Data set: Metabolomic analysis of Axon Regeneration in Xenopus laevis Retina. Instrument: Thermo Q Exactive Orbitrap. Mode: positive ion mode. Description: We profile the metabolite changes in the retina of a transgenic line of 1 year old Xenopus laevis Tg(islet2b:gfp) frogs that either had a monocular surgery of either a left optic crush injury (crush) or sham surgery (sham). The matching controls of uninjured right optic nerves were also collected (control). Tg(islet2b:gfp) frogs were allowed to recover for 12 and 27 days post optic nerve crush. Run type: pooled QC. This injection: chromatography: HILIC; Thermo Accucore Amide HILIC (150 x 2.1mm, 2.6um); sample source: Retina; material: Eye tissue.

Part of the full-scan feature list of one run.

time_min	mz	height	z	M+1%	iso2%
14.09	277.114	5.0e5	1	20	-
14.09	304.299	4.0e5	1	24	-
14.09	132.102	3.9e5	-	-	-
14.09	331.209	3.9e5	-	-	-
14.09	282.315	3.8e5	1	19	-
14.09	256.300	3.7e5	1	16	-
14.09	217.104	3.2e5	1	8	-
14.09	313.198	2.8e5	1	18	-
14.09	125.107	2.7e5	1	8	-
14.09	300.326	2.7e5	1	19	-
14.09	279.084	2.6e5	1	21	12
14.09	215.125	2.5e5	-	-	-
14.09	203.175	2.3e5	-	-	-
14.09	261.131	2.0e5	-	-	-
14.09	305.157	1.9e5	1	16	-
14.09	296.243	1.8e5	1	17	-
14.09	337.146	1.7e5	1	20	-
14.09	155.144	1.7e5	-	-	-
14.09	360.362	1.6e5	-	-	-
14.09	196.206	1.6e5	1	14	-
14.09	371.092	1.5e5	1	25	9
14.09	139.123	1.5e5	-	-	-
14.09	127.123	1.4e5	-	-	-
14.09	349.183	1.4e5	-	-	-
14.09	296.294	1.3e5	1	22	-
14.09	271.151	1.2e5	1	13	-
14.09	173.078	1.1e5	-	-	-
14.09	387.087	1.1e5	1	29	15
14.09	167.154	1.0e5	-	-	-
14.09	346.310	1.0e5	1	28	-
14.09	251.185	1.0e5	-	-	-
14.09	119.118	9.4e4	-	-	-
14.09	268.212	9.3e4	1	14	-
14.09	342.101	9.2e4	1	20	-
14.09	240.180	9.2e4	-	-	-
14.09	116.107	9.2e4	-	-	-
14.09	226.951	9.1e4	-	-	-
14.09	255.156	8.6e4	-	-	-
14.09	393.209	8.4e4	-	-	-
14.09	153.138	8.2e4	-	-	-
14.14	146.118	2.4e5	-	-	-
14.14	182.117	9.9e4	-	-	-
14.20	88.113	6.2e5	-	-	-
14.21	105.043	5.6e5	-	-	-
14.25	113.108	1.2e6	1	8	-
14.25	298.310	1.1e6	1	19	2
14.25	324.151	1.1e6	1	25	-
14.25	353.145	1.1e6	1	32	4
14.25	277.114	9.8e5	1	18	-
14.25	331.209	9.5e5	1	17	-
14.25	79.990	9.4e5	-	-	-
14.25	83.061	9.4e5	1	4	-
14.25	146.117	9.0e5	1	7	-
14.25	282.315	8.2e5	1	22	6
14.25	304.300	7.9e5	1	25	-
14.25	256.300	7.0e5	1	18	-
14.25	132.102	6.7e5	-	-	-
14.25	217.105	5.8e5	1	6	-
14.25	300.326	5.8e5	1	21	-
14.25	102.128	5.7e5	-	-	-
14.25	313.198	5.6e5	1	15	-
14.25	279.084	5.5e5	1	16	11
14.25	125.107	5.0e5	-	-	-
14.25	111.092	4.6e5	-	-	-
14.25	305.157	4.0e5	1	17	-
14.25	261.131	3.9e5	-	-	-
14.25	371.092	3.6e5	1	22	-
14.25	360.362	3.2e5	1	29	-
14.25	349.183	3.1e5	1	15	-
14.25	203.175	3.1e5	1	14	-
14.25	296.294	2.8e5	1	24	-
14.25	337.146	2.7e5	-	-	-
14.25	155.144	2.6e5	-	-	-
14.25	130.159	2.5e5	-	-	-
14.25	139.123	2.4e5	-	-	-
14.25	127.123	2.4e5	-	-	-
14.25	387.087	2.3e5	1	29	16
14.25	87.092	2.3e5	-	-	-
14.25	493.313	2.2e5	1	29	-
14.25	118.123	2.1e5	-	-	-
14.25	346.310	2.1e5	1	27	-
14.25	393.209	2.1e5	1	18	-
14.25	597.339	2.1e5	1	34	-
14.25	553.313	2.0e5	1	25	-
14.25	167.154	2.0e5	-	-	-
14.25	271.151	2.0e5	-	-	-
14.25	226.951	1.9e5	-	-	-
14.25	537.339	1.9e5	1	38	-
14.25	308.243	1.9e5	-	-	-
14.25	95.061	1.8e5	-	-	-
14.25	576.410	1.8e5	1	42	-
14.25	641.366	1.8e5	1	47	-
14.25	409.183	1.8e5	-	-	-
14.25	581.365	1.7e5	1	27	-
14.25	268.212	1.7e5	-	-	-
14.25	106.046	1.6e5	-	-	-
14.25	495.090	1.6e5	1	27	-
14.25	116.107	1.6e5	-	-	-
14.25	119.118	1.6e5	-	-	-
14.25	532.384	1.6e5	1	42	-
